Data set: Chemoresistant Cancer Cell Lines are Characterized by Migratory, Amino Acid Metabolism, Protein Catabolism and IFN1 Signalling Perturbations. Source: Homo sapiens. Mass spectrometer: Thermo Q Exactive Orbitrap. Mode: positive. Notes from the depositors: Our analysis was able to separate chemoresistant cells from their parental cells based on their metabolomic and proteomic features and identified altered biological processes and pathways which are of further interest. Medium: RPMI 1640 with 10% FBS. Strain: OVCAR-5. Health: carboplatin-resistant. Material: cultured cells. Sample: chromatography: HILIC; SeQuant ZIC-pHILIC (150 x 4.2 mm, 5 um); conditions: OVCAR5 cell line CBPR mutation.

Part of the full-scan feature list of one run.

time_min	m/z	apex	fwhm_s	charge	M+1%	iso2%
3.70	510.392	1.8e6	29	-	-	-
3.70	322.867	8.0e5	14	-	-	-
3.70	204.123	7.3e5	10	-	-	-
3.70	104.959	5.6e5	8	-	-	-
3.72	692.556	1.3e6	11	-	-	-
3.72	272.132	1.1e6	5	-	-	-
3.73	679.564	1.5e6	5	-	-	-
3.73	146.968	8.8e5	26	-	-	-
3.73	229.199	8.1e5	20	-	-	-
3.73	158.154	7.0e5	14	-	-	-
3.73	436.354	5.4e5	6	-	-	-
3.75	408.310	1.0e6	13	-	-	-
3.75	144.935	8.1e5	43	-	-	-
3.75	466.329	7.7e5	10	-	-	-
3.76	133.086	2.2e6	9	-	-	-
3.76	523.360	1.7e6	33	-	-	-
3.76	774.595	1.4e6	6	-	-	-
3.76	89.060	1.3e6	9	-	-	-
3.76	590.481	1.2e6	7	-	-	-
3.76	836.614	8.9e5	20	-	-	-
3.78	562.449	2.9e6	8	-	-	-
3.78	497.343	1.7e6	31	-	-	-
3.78	683.542	1.1e6	34	-	-	-
3.78	322.828	8.2e5	10	-	-	-
3.79	252.217	1.1e6	7	-	-	-
3.79	294.152	8.0e5	35	-	-	-
3.79	599.402	6.0e5	12	-	-	-
3.81	524.371	2.5e6	34	-	-	-
3.81	508.377	1.9e6	36	-	-	-
3.81	720.579	1.5e6	19	-	-	-
3.81	145.122	1.2e6	14	-	-	-
3.81	144.967	9.3e5	12	-	-	-
3.82	380.163	2.8e6	11	-	-	-
3.82	145.028	9.2e5	23	-	-	-
3.82	561.453	8.0e5	5	-	-	-
3.84	145.004	1.7e6	17	-	-	-
3.84	217.107	1.0e6	17	-	-	-
3.84	373.062	9.2e5	8	-	-	-
3.84	147.000	8.1e5	24	-	-	-
3.84	91.052	7.6e5	23	-	-	-
